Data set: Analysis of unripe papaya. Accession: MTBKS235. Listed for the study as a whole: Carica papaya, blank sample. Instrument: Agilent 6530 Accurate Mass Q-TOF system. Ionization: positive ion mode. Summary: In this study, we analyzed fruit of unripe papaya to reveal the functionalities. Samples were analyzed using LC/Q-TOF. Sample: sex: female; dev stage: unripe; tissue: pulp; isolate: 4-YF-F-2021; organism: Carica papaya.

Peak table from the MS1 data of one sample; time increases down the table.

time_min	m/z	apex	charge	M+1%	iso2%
5.85	175.978	1.3e3	-	-	-
5.86	128.026	1.5e3	-	-	-
5.87	168.051	3.6e3	-	-	-
5.90	328.140	3.3e3	-	-	-
5.91	111.010	2.6e3	-	-	-
6.01	128.024	1.3e3	-	-	-
6.03	128.952	1.3e3	-	-	-
6.04	152.035	1.3e3	-	-	-
6.05	96.962	1.7e3	-	-	-
6.06	122.963	1.8e3	-	-	-
6.07	182.979	1.9e3	-	-	-
6.09	143.002	2.4e3	-	-	-
6.09	128.026	1.3e3	-	-	-
6.10	151.952	1.8e3	-	-	-
6.12	223.989	1.3e3	-	-	-
6.12	129.024	1.3e3	-	-	-
6.14	182.981	1.9e3	-	-	-
6.14	140.959	1.3e3	-	-	-
6.15	182.975	1.6e3	-	-	-
6.16	149.950	2.8e3	-	-	-
6.17	97.969	3.7e3	-	-	-
6.17	152.036	1.4e3	-	-	-
6.17	140.954	1.6e3	-	-	-
6.18	149.953	3.0e3	-	-	-
6.19	128.952	1.5e3	-	-	-
6.20	203.051	1.3e3	-	-	-
6.21	130.966	1.7e3	-	-	-
6.23	175.976	1.4e3	-	-	-
6.25	157.999	2.0e3	-	-	-
6.26	122.964	1.9e3	-	-	-
6.26	182.978	1.8e3	-	-	-
6.27	151.950	2.2e3	-	-	-
6.28	153.949	1.6e3	-	-	-
6.33	153.951	1.3e3	-	-	-
6.35	143.001	2.7e3	-	-	-
6.36	128.026	1.7e3	-	-	-
6.36	223.988	1.3e3	-	-	-
6.37	128.952	1.6e3	-	-	-
6.37	153.950	1.3e3	-	-	-
6.38	149.953	3.0e3	-	-	-
6.39	152.038	1.7e3	-	-	-
6.39	203.052	1.4e3	-	-	-
6.43	122.964	2.1e3	-	-	-
6.44	175.976	1.5e3	-	-	-
6.46	182.980	1.7e3	-	-	-
6.46	129.021	1.3e3	-	-	-
6.50	203.050	1.3e3	-	-	-
6.51	140.958	1.3e3	-	-	-
6.51	158.002	2.3e3	-	-	-
6.52	151.951	1.6e3	-	-	-
6.53	152.034	1.3e3	-	-	-
6.53	203.053	1.3e3	-	-	-
6.57	182.978	1.8e3	-	-	-
6.57	128.950	1.4e3	-	-	-
6.58	130.966	1.9e3	-	-	-
6.60	152.035	1.3e3	-	-	-
6.61	128.953	1.4e3	-	-	-
6.63	143.001	2.6e3	-	-	-
6.63	125.986	3.9e3	-	-	-
6.65	168.050	3.8e3	-	-	-
6.67	182.982	1.5e3	-	-	-
6.67	153.032	1.6e3	-	-	-
6.68	151.950	2.3e3	-	-	-
6.68	158.001	2.5e3	-	-	-
6.72	111.010	2.8e3	-	-	-
6.72	149.952	3.5e3	-	-	-
6.73	142.998	2.7e3	-	-	-
6.73	152.036	1.4e3	-	-	-
6.73	125.987	3.6e3	-	-	-
6.73	182.979	2.0e3	-	-	-
6.73	223.989	1.4e3	-	-	-
6.74	153.949	1.5e3	-	-	-
6.75	112.004	2.5e3	-	-	-
6.75	142.999	2.4e3	-	-	-
6.76	168.048	3.1e3	-	-	-
6.76	220.115	1.9e3	-	-	-
6.76	96.961	1.5e3	-	-	-
6.81	143.003	2.5e3	-	-	-
6.81	158.003	2.0e3	-	-	-
6.83	128.025	1.4e3	-	-	-
6.84	152.039	1.4e3	-	-	-
6.87	143.001	3.0e3	-	-	-
6.87	158.001	2.2e3	-	-	-
6.88	152.036	1.3e3	-	-	-
6.88	182.978	2.0e3	-	-	-
6.89	129.021	1.4e3	-	-	-
6.90	128.952	1.5e3	-	-	-
6.91	223.987	1.3e3	-	-	-
6.94	96.962	1.5e3	-	-	-
6.94	175.976	1.5e3	-	-	-
6.94	232.983	1.3e3	-	-	-
6.95	168.050	3.8e3	-	-	-
6.95	122.965	1.8e3	-	-	-
6.98	128.952	1.4e3	-	-	-
6.98	203.053	1.4e3	-	-	-
6.99	168.049	3.1e3	-	-	-
6.99	142.998	2.4e3	-	-	-
7.00	232.981	1.4e3	-	-	-
7.02	143.003	2.6e3	-	-	-
7.03	223.990	1.3e3	-	-	-
7.05	382.173	3.1e3	-	-	-
7.05	382.168	2.8e3	1	23	-
7.05	220.117	2.4e3	-	-	-
7.07	175.974	1.3e3	-	-	-
7.08	182.981	1.9e3	-	-	-
7.10	172.956	1.7e3	-	-	-
7.11	282.907	1.5e3	-	-	-
7.12	268.929	3.4e3	-	-	-
7.12	131.929	2.0e3	-	-	-
7.12	284.907	1.8e3	-	-	-
7.12	285.944	1.6e3	-	-	-
7.14	266.931	3.0e3	1	27	-
7.15	158.011	2.2e3	-	-	-
7.15	115.957	1.3e3	-	-	-
7.15	122.963	1.8e3	-	-	-
7.16	156.981	1.8e3	-	-	-
7.16	282.910	1.7e3	-	-	-
7.17	284.908	1.9e3	-	-	-
7.18	143.001	3.5e3	-	-	-
7.18	283.947	1.4e3	-	-	-
7.19	284.912	1.6e3	-	-	-
7.19	116.052	1.3e3	-	-	-
7.20	158.009	2.0e3	-	-	-
7.20	270.927	1.6e3	-	-	-
7.21	266.933	2.5e3	-	-	-
7.23	382.169	1.4e3	-	-	-
7.25	232.978	1.3e3	-	-	-
7.27	175.975	1.3e3	-	-	-
7.28	284.907	1.4e3	-	-	-
7.29	182.983	1.4e3	-	-	-
7.29	153.948	1.6e3	-	-	-
7.30	180.085	1.4e3	-	-	-
7.35	281.121	1.3e3	-	-	-
7.36	298.148	3.6e3	-	-	-
7.36	182.979	1.7e3	-	-	-
7.37	152.037	1.5e3	-	-	-
7.37	198.096	1.3e3	-	-	-
7.41	168.049	3.7e3	-	-	-
7.43	182.978	1.8e3	-	-	-
7.45	141.003	1.6e3	-	-	-
7.47	158.001	2.3e3	-	-	-
7.48	128.951	1.5e3	-	-	-
7.53	128.026	1.6e3	-	-	-
7.56	129.021	1.3e3	-	-	-
7.58	130.965	1.8e3	-	-	-
7.61	232.979	1.3e3	-	-	-
7.62	182.978	1.9e3	-	-	-
7.65	130.964	1.5e3	-	-	-
7.66	203.051	1.4e3	-	-	-
7.67	153.948	1.7e3	-	-	-
7.70	112.006	2.7e3	-	-	-
7.71	128.951	1.6e3	-	-	-
7.72	130.966	1.5e3	-	-	-
7.75	149.952	3.7e3	-	-	-
7.75	182.980	1.9e3	-	-	-
7.75	232.976	1.8e3	-	-	-
7.75	203.052	1.3e3	-	-	-
7.76	128.024	1.5e3	-	-	-
7.77	133.066	1.3e3	-	-	-
7.79	152.036	1.6e3	-	-	-
7.82	182.978	1.6e3	-	-	-
7.85	203.051	1.5e3	-	-	-
7.89	232.979	1.3e3	-	-	-
7.91	223.987	1.5e3	-	-	-
7.94	128.024	1.7e3	-	-	-
7.96	232.978	1.3e3	-	-	-
7.97	223.984	1.4e3	-	-	-
7.97	158.001	2.2e3	-	-	-
7.98	157.998	1.7e3	-	-	-
8.02	182.976	1.8e3	-	-	-
8.02	116.053	1.6e3	-	-	-
8.03	153.949	1.5e3	-	-	-
8.07	96.961	1.7e3	-	-	-
8.09	149.043	1.4e3	-	-	-
8.10	152.035	1.6e3	-	-	-
8.10	153.032	1.3e3	-	-	-
8.11	133.066	1.4e3	-	-	-
8.12	129.021	1.5e3	-	-	-
8.13	112.006	2.4e3	-	-	-
8.13	182.976	1.7e3	-	-	-
8.14	151.949	2.0e3	-	-	-
8.17	153.949	1.4e3	-	-	-
8.17	223.988	1.3e3	-	-	-
8.23	158.002	2.2e3	-	-	-
8.24	128.951	1.6e3	-	-	-
8.28	182.981	1.5e3	-	-	-
8.28	140.955	1.3e3	-	-	-
8.29	152.035	1.5e3	-	-	-
8.33	182.978	1.8e3	-	-	-
8.33	66.019	1.3e3	-	-	-
8.35	130.966	1.6e3	-	-	-
8.36	182.978	1.9e3	-	-	-
8.36	158.001	2.5e3	-	-	-
8.37	169.050	1.3e3	-	-	-
8.39	130.965	1.9e3	-	-	-
8.41	128.024	1.8e3	-	-	-
8.45	140.957	1.4e3	-	-	-
8.53	223.987	1.5e3	-	-	-
8.55	232.978	1.6e3	-	-	-
8.55	152.036	1.3e3	-	-	-
